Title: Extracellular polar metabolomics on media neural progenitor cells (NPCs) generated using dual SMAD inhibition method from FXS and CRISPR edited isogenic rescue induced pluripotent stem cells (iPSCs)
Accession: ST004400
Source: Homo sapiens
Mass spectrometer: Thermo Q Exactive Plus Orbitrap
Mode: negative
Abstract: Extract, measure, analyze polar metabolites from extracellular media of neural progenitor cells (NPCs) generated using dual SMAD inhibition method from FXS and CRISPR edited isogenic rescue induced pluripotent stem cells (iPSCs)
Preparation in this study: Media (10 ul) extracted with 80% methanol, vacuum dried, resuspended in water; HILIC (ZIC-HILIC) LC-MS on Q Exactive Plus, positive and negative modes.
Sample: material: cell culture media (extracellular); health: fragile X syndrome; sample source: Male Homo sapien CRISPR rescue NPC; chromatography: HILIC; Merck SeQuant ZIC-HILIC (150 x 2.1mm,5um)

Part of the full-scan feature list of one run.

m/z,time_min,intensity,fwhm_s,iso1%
161.045,12.96,1.3e7,22,-
154.946,12.96,6.5e6,22,-
134.046,12.98,5.4e7,30,-
369.198,13.01,8.7e5,23,13
131.082,13.03,5.0e6,20,-
173.103,13.06,1.8e7,20,7
94.979,13.08,1.9e7,11,-
192.087,13.13,1.3e6,73,-
94.992,13.20,1.1e6,14,-
94.979,13.25,1.9e7,13,-
101.023,13.32,2.5e6,96,-
133.050,13.32,8.1e5,6,-
76.969,13.39,4.5e6,19,-
133.051,13.39,8.5e5,7,-
154.946,13.41,5.9e6,6,-
161.045,13.51,1.3e7,12,-
94.979,13.53,1.8e7,13,-
112.936,13.53,1.6e6,12,-
94.992,13.61,1.3e6,14,-
154.946,13.65,5.6e6,10,-
161.045,13.75,1.2e7,14,-
172.957,13.77,1.3e7,26,-
76.969,13.85,4.3e6,23,-
161.045,13.89,1.2e7,9,-
94.979,13.97,1.7e7,14,-
161.045,14.01,1.1e7,7,-
172.957,14.21,1.2e7,14,-
94.992,14.28,1.6e6,42,-
161.045,14.30,1.2e7,6,-
154.946,14.38,4.3e6,6,-
94.979,14.42,1.6e7,6,-
134.046,14.45,5.3e7,66,-
161.045,14.45,1.2e7,9,-
172.957,14.45,1.1e7,25,-
94.979,14.54,1.6e7,6,-
154.946,14.59,3.9e6,6,-
94.979,14.66,1.7e7,10,-
161.045,14.66,1.2e7,14,-
172.957,14.83,8.9e6,19,-
94.992,14.86,2.0e6,33,-
94.979,14.95,1.6e7,13,-
161.045,15.05,1.1e7,6,-
94.992,15.05,2.1e6,9,-
161.045,15.14,1.1e7,6,-
172.957,15.14,6.8e6,17,-
94.992,15.17,2.3e6,7,-
94.979,15.24,1.5e7,9,-
134.046,15.26,5.0e7,17,-
161.045,15.26,1.1e7,13,-
94.979,15.29,1.4e7,4,-
94.979,15.36,1.5e7,6,-
94.992,15.41,2.5e6,13,-
94.979,15.48,1.4e7,10,-
161.045,15.58,1.2e7,7,-
94.979,15.72,1.5e7,12,-
161.045,15.79,1.2e7,6,-
133.050,15.79,8.2e5,30,-
135.944,15.82,9.7e5,150,-
484.880,15.84,4.2e6,127,-
562.858,15.84,9.2e5,134,-
486.877,15.85,8.5e5,123,-
485.880,15.98,1.1e6,127,-
94.979,16.30,1.4e7,10,-
161.045,16.39,1.1e7,13,-
